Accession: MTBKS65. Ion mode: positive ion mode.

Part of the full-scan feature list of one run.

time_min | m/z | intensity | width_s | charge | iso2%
23.54 | 1118.645 | 2.2e4 | 54 | - | -
23.54 | 224.185 | 2.0e4 | 12 | - | -
23.57 | 559.362 | 9.0e3 | 26 | - | -
23.57 | 117.590 | 8.6e3 | 30 | - | -
23.57 | 405.209 | 5.4e3 | 14 | - | -
23.62 | 1120.657 | 6.4e3 | 16 | - | -
23.66 | 492.207 | 3.4e4 | 9 | - | -
23.69 | 470.356 | 2.7e4 | 55 | - | -
23.69 | 249.206 | 2.0e4 | 22 | - | -
23.69 | 188.016 | 1.7e4 | 22 | - | -
23.69 | 188.019 | 1.7e4 | 22 | - | -
23.69 | 810.953 | 9.1e3 | 36 | - | -
23.69 | 609.235 | 6.7e3 | 22 | - | -
23.69 | 376.021 | 5.9e3 | 61 | - | -
23.75 | 391.284 | 1.1e4 | 25 | - | -
23.75 | 612.290 | 7.4e3 | 37 | - | -
23.78 | 1495.717 | 1.4e4 | 9 | - | -
23.82 | 224.185 | 1.7e4 | 14 | - | -
23.82 | 1148.755 | 1.3e4 | 12 | - | -
23.82 | 188.021 | 5.9e3 | 11 | - | -
23.86 | 199.029 | 1.2e4 | 57 | - | -
23.86 | 224.012 | 1.0e4 | 26 | - | -
23.90 | 607.264 | 1.2e4 | 18 | - | -
23.90 | 1118.764 | 1.1e4 | 38 | 1 | -
23.90 | 540.604 | 1.1e4 | 20 | - | -
23.90 | 117.590 | 8.5e3 | 17 | - | -
23.93 | 379.029 | 1.1e4 | 77 | - | -
23.93 | 304.646 | 7.8e3 | 38 | - | -
23.96 | 381.035 | 2.6e4 | 31 | - | -
23.96 | 188.016 | 2.1e4 | 43 | - | -
23.96 | 143.118 | 1.4e4 | 56 | - | -
23.96 | 812.415 | 1.2e4 | 14 | - | -
23.96 | 189.018 | 1.1e4 | 74 | - | -
23.99 | 551.351 | 2.0e4 | 29 | - | -
23.99 | 382.029 | 2.0e4 | 61 | - | -
24.02 | 308.000 | 1.5e4 | 60 | - | -
24.02 | 294.263 | 1.2e4 | 85 | - | -
24.10 | 377.046 | 8.7e3 | 31 | - | -
24.10 | 811.878 | 6.0e3 | 16 | - | -
24.14 | 224.185 | 1.9e4 | 29 | - | -
